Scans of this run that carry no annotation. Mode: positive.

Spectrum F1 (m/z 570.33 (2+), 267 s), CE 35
482.98: 5 / 492.02: 5 / 506.00: 8 / 539.36: 5 /
541.48: 100 / 561.34: 9 / 561.97: 4

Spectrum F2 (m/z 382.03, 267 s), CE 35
313.87: 100

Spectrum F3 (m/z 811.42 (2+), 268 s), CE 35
665.82: 7 / 666.49: 9 / 680.11: 52 / 680.94: 8 /
722.29: 6 / 723.04: 11 / 727.73: 5 / 736.60: 100 /
737.43: 18 / 787.89: 10 / 788.58: 11 / 793.34: 6 /
793.99: 5 / 801.78: 3 / 994.46: 4 / 1065.47: 7 /
1066.48: 5 / 1164.48: 16 / 1165.53: 13 / 1166.51: 4 /
1221.55: 5 / 1222.47: 5

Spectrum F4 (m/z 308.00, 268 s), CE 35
175.08: 9 / 202.14: 30 / 208.15: 6 / 209.14: 7 /
244.06: 73 / 245.09: 11 / 265.95: 52 / 279.98: 100

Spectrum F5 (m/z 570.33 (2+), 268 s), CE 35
483.01: 5 / 491.98: 5 / 506.01: 8 / 539.36: 4 /
541.52: 100 / 561.53: 12

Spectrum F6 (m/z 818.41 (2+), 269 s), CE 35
308.27: 3 / 472.26: 10 / 571.38: 4 / 665.84: 12 /
666.48: 5 / 679.94: 55 / 688.13: 7 / 722.55: 6 /
727.65: 5 / 736.31: 52 / 736.91: 18 / 744.30: 11 /
777.73: 33 / 778.50: 11 / 786.53: 100 / 801.02: 18 /
808.36: 3 / 994.45: 8 / 1065.42: 14 / 1066.39: 4 /
1136.46: 3 / 1164.49: 38 / 1165.52: 12 / 1180.33: 4 /
1221.49: 13 / 1222.57: 6 / 1358.54: 7

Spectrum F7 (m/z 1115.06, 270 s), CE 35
418.16: 42 / 844.48: 38 / 903.21: 100 / 907.28: 53

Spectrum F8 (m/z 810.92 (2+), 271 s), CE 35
308.32: 5 / 657.55: 4 / 665.83: 15 / 666.46: 13 /
671.19: 5 / 679.80: 63 / 680.45: 47 / 722.55: 24 /
727.59: 7 / 736.29: 100 / 736.96: 79 / 788.04: 27 /
788.96: 5 / 792.84: 5 / 793.65: 10 / 801.73: 5 /
994.47: 6 / 995.43: 3 / 1065.43: 14 / 1066.42: 6 /
1164.52: 31 / 1165.53: 15 / 1221.51: 11 / 1222.57: 7

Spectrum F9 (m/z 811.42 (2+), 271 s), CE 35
308.31: 3 / 666.43: 15 / 679.89: 10 / 680.52: 44 /
722.48: 4 / 723.21: 11 / 728.54: 3 / 736.90: 100 /
737.91: 3 / 788.29: 12 / 789.03: 6 / 793.57: 10 /
995.49: 4 / 1065.53: 4 / 1066.47: 4 / 1164.66: 8 /
1165.56: 14 / 1166.53: 5 / 1222.48: 6

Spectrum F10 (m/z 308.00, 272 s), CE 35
174.98: 9 / 180.22: 3 / 202.10: 31 / 208.14: 7 /
209.21: 11 / 223.05: 4 / 244.06: 88 / 245.12: 12 /
265.95: 53 / 279.99: 100

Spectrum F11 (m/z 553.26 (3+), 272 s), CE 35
420.71: 9 / 425.85: 21 / 445.50: 11 / 451.13: 12 /
457.27: 28 / 460.61: 15 / 468.02: 18 / 473.68: 13 /
481.17: 11 / 495.12: 10 / 524.01: 15 / 529.42: 10 /
532.51: 37 / 533.68: 14 / 538.48: 10 / 539.85: 9 /
541.76: 16 / 542.43: 13 / 575.46: 38 / 621.88: 17 /
631.83: 48 / 632.91: 9 / 637.31: 15 / 638.63: 9 /
676.19: 22 / 677.06: 13 / 681.65: 34 / 682.35: 10 /
690.52: 100 / 691.44: 12 / 701.35: 29 / 702.27: 21 /
733.10: 38 / 746.89: 25 / 747.84: 9 / 821.28: 12

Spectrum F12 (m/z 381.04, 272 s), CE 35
311.99: 31 / 312.96: 100

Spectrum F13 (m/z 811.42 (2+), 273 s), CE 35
665.85: 7 / 666.57: 8 / 680.09: 53 / 680.99: 8 /
722.35: 6 / 723.03: 11 / 727.70: 4 / 736.58: 100 /
737.42: 18 / 788.13: 19 / 788.91: 4 / 793.38: 5 /
794.11: 4 / 801.70: 3 / 994.44: 3 / 1065.51: 7 /
1066.51: 4 / 1164.52: 15 / 1165.50: 10 / 1166.59: 3 /
1221.60: 6 / 1222.53: 5

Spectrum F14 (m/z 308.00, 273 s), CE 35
175.09: 9 / 180.15: 4 / 202.04: 26 / 208.12: 6 /
209.16: 8 / 244.08: 89 / 245.12: 14 / 265.94: 48 /
280.00: 100

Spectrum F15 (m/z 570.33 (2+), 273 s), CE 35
408.41: 3 / 449.24: 3 / 483.03: 6 / 492.00: 5 /
505.96: 8 / 539.61: 7 / 541.52: 100 / 561.49: 13

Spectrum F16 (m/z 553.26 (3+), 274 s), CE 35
332.90: 15 / 426.43: 14 / 455.00: 13 / 457.06: 12 /
460.89: 12 / 466.41: 22 / 468.41: 18 / 481.39: 17 /
490.03: 23 / 508.69: 13 / 518.25: 11 / 520.53: 13 /
521.72: 14 / 523.23: 12 / 523.91: 13 / 528.03: 19 /
529.24: 13 / 532.28: 24 / 533.54: 17 / 541.71: 54 /
542.47: 12 / 548.13: 20 / 575.25: 15 / 622.23: 15 /
623.18: 13 / 630.38: 30 / 631.85: 42 / 632.64: 18 /
676.41: 35 / 682.40: 19 / 690.65: 100 / 691.68: 15 /
701.72: 27 / 725.49: 11 / 733.03: 38 / 821.26: 13

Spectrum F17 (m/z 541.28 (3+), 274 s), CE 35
491.34: 13 / 509.66: 9 / 525.32: 4 / 680.06: 5 /
736.52: 100

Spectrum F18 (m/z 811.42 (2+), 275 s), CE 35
666.18: 11 / 680.18: 34 / 680.92: 13 / 723.00: 9 /
736.89: 100 / 788.53: 15 / 793.28: 5 / 793.95: 5 /
1066.42: 7 / 1164.70: 6 / 1165.54: 11 / 1166.58: 5 /
1222.59: 5

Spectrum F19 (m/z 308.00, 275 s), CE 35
175.11: 6 / 180.10: 3 / 202.01: 26 / 208.18: 7 /
209.22: 8 / 238.06: 3 / 244.08: 80 / 245.13: 15 /
265.94: 44 / 280.01: 100

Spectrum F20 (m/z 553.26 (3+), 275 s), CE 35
425.91: 19 / 457.03: 20 / 460.60: 13 / 466.37: 18 /
467.98: 14 / 481.32: 23 / 489.92: 10 / 490.93: 10 /
498.36: 10 / 504.48: 12 / 519.81: 11 / 526.48: 12 /
529.31: 14 / 532.07: 22 / 533.58: 27 / 541.57: 27 /
542.44: 18 / 547.33: 12 / 575.44: 57 / 576.29: 11 /
621.88: 24 / 630.60: 18 / 631.94: 68 / 632.89: 18 /
668.45: 10 / 676.35: 38 / 677.10: 10 / 681.67: 23 /
690.49: 100 / 691.43: 13 / 701.76: 27 / 724.96: 13 /
733.00: 36 / 747.16: 13 / 747.82: 14 / 821.25: 10

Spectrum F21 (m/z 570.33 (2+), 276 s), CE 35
482.95: 5 / 492.04: 5 / 505.80: 4 / 539.36: 4 /
540.01: 3 / 541.52: 100 / 561.51: 15

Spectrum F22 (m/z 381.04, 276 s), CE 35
311.93: 32 / 313.02: 100

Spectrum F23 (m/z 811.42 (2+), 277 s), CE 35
666.08: 9 / 666.78: 5 / 680.20: 42 / 680.92: 9 /
722.74: 9 / 723.55: 3 / 728.08: 5 / 736.88: 100 /
737.83: 4 / 788.46: 17 / 793.64: 7 / 995.49: 4 /
1066.52: 5 / 1164.46: 7 / 1165.53: 14 / 1166.61: 3 /
1221.72: 4 / 1222.55: 7

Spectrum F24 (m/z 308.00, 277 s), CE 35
175.12: 8 / 180.20: 4 / 202.12: 27 / 208.07: 6 /
209.20: 8 / 244.06: 90 / 245.13: 13 / 265.95: 48 /
279.99: 100

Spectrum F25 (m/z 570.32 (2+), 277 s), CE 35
482.97: 5 / 492.01: 4 / 505.77: 5 / 539.33: 3 /
541.50: 100 / 561.49: 12

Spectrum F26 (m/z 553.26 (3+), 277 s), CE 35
240.31: 8 / 425.81: 20 / 451.42: 12 / 457.30: 11 /
460.72: 13 / 461.92: 8 / 466.52: 9 / 468.24: 8 /
471.99: 6 / 481.13: 18 / 482.05: 9 / 489.43: 15 /
490.76: 7 / 494.46: 11 / 496.60: 7 / 519.75: 7 /
527.73: 13 / 529.48: 13 / 532.22: 15 / 533.67: 20 /
538.25: 29 / 542.06: 14 / 575.32: 34 / 583.40: 8 /
621.80: 12 / 622.83: 7 / 631.94: 60 / 638.90: 8 /
668.70: 15 / 669.71: 7 / 676.63: 22 / 681.74: 15 /
690.52: 100 / 691.38: 7 / 701.71: 25 / 733.15: 9

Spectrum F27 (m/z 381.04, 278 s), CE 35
312.09: 41 / 312.95: 100

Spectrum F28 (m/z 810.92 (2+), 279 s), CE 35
665.80: 9 / 666.43: 8 / 680.07: 56 / 722.59: 14 /
728.01: 5 / 736.54: 100 / 737.42: 7 / 788.11: 19 /
793.17: 8 / 793.96: 3 / 994.39: 5 / 1065.42: 8 /
1066.45: 5 / 1164.49: 20 / 1165.53: 9 / 1221.53: 6 /
1222.52: 6

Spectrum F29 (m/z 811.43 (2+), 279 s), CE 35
308.23: 3 / 666.21: 17 / 680.20: 64 / 680.97: 15 /
722.76: 16 / 723.52: 4 / 727.94: 7 / 736.42: 32 /
737.04: 100 / 737.96: 4 / 788.40: 24 / 793.62: 10 /
794.42: 3 / 995.52: 3 / 1065.58: 6 / 1066.45: 7 /
1164.49: 9 / 1165.48: 25 / 1166.55: 6 / 1221.50: 3 /
1222.53: 9 / 1223.64: 4

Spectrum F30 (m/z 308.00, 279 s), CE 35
175.03: 8 / 180.08: 3 / 202.03: 26 / 208.12: 7 /
209.22: 9 / 244.07: 91 / 245.04: 14 / 265.94: 51 /
280.03: 100

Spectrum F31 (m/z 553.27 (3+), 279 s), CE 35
425.68: 7 / 451.49: 16 / 457.06: 16 / 460.67: 12 /
466.27: 11 / 467.98: 10 / 473.99: 6 / 481.38: 14 /
489.00: 8 / 489.99: 9 / 529.32: 16 / 532.03: 9 /
533.10: 12 / 534.05: 10 / 538.38: 6 / 539.22: 9 /
541.71: 30 / 542.37: 9 / 575.43: 25 / 583.43: 8 /
621.94: 26 / 630.30: 8 / 632.06: 50 / 637.15: 6 /
639.16: 10 / 668.09: 12 / 676.52: 37 / 681.78: 20 /
690.54: 100 / 691.43: 13 / 701.54: 20 / 724.70: 7 /
732.93: 23 / 733.85: 14 / 747.08: 14 / 821.67: 7

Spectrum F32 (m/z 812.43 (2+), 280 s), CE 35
666.26: 6 / 667.12: 14 / 680.19: 26 / 681.14: 50 /
681.88: 7 / 722.80: 4 / 723.75: 18 / 724.46: 3 /
728.74: 6 / 737.19: 54 / 737.97: 100 / 789.47: 27 /
794.55: 14 / 795.39: 4 / 1066.54: 4 / 1067.55: 4 /
1068.52: 3 / 1164.49: 3 / 1165.57: 14 / 1166.61: 10 /
1167.56: 11 / 1222.72: 5 / 1223.58: 5 / 1224.58: 5

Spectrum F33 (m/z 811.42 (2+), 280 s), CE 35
666.15: 13 / 666.86: 4 / 680.35: 52 / 722.79: 11 /
723.44: 4 / 728.14: 3 / 736.92: 100 / 738.00: 3 /
788.28: 14 / 789.11: 7 / 793.62: 10 / 995.43: 3 /
1065.47: 4 / 1066.47: 6 / 1164.53: 8 / 1165.53: 17 /
1166.51: 6 / 1221.50: 4 / 1222.51: 6

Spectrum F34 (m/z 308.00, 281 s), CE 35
175.14: 8 / 202.02: 30 / 208.08: 7 / 209.11: 9 /
244.10: 80 / 245.13: 13 / 265.96: 47 / 279.96: 100

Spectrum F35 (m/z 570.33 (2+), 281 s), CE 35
483.04: 5 / 505.82: 6 / 539.58: 6 / 541.51: 100 /
561.50: 12

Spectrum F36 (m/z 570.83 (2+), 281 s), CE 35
408.43: 4 / 440.41: 3 / 449.14: 3 / 482.99: 8 /
491.97: 8 / 505.79: 7 / 506.56: 5 / 539.33: 6 /
540.05: 6 / 541.29: 100 / 541.96: 86 / 561.32: 14 /
562.05: 10

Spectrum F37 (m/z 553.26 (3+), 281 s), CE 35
425.79: 18 / 451.49: 12 / 455.31: 10 / 457.00: 16 /
457.89: 16 / 460.65: 13 / 468.06: 20 / 473.78: 15 /
480.99: 16 / 498.10: 9 / 504.70: 9 / 520.02: 10 /
526.50: 16 / 527.47: 13 / 528.18: 8 / 529.33: 13 /
532.47: 27 / 533.44: 25 / 539.28: 9 / 541.53: 13 /
542.17: 30 / 547.51: 16 / 575.26: 43 / 576.16: 31 /
621.90: 28 / 631.06: 11 / 632.07: 42 / 633.35: 10 /
676.58: 39 / 690.51: 100 / 691.36: 19 / 692.59: 17 /
701.62: 31 / 733.04: 35 / 734.12: 12 / 821.30: 24

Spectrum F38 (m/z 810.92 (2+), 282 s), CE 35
308.22: 3 / 666.02: 15 / 679.77: 34 / 680.39: 26 /
722.59: 14 / 727.59: 5 / 736.55: 100 / 737.39: 4 /
788.03: 19 / 793.14: 7 / 994.37: 4 / 1065.45: 9 /
1066.43: 4 / 1164.52: 18 / 1165.55: 9 / 1221.53: 8 /
1222.53: 5

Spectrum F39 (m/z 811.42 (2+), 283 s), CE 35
666.26: 13 / 680.25: 43 / 680.96: 12 / 722.76: 10 /
723.49: 4 / 728.14: 5 / 736.93: 100 / 788.27: 13 /
789.11: 4 / 793.57: 9 / 802.06: 4 / 994.50: 3 /
1065.38: 4 / 1066.43: 6 / 1164.51: 6 / 1165.50: 15 /
1166.64: 5 / 1221.63: 3 / 1222.65: 7

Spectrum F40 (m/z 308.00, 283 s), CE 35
175.06: 9 / 180.19: 3 / 202.03: 30 / 208.10: 7 /
209.18: 8 / 238.04: 3 / 244.07: 100 / 245.14: 15 /
266.04: 50 / 279.97: 100

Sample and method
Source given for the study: Spinacia oleracea
Mass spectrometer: LTQ-FT (Thermo Fisher Scientific)
Run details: cultivar: Wasesaradaakari; organism: Spinacia oleracea; tissue: leaf
Dataset: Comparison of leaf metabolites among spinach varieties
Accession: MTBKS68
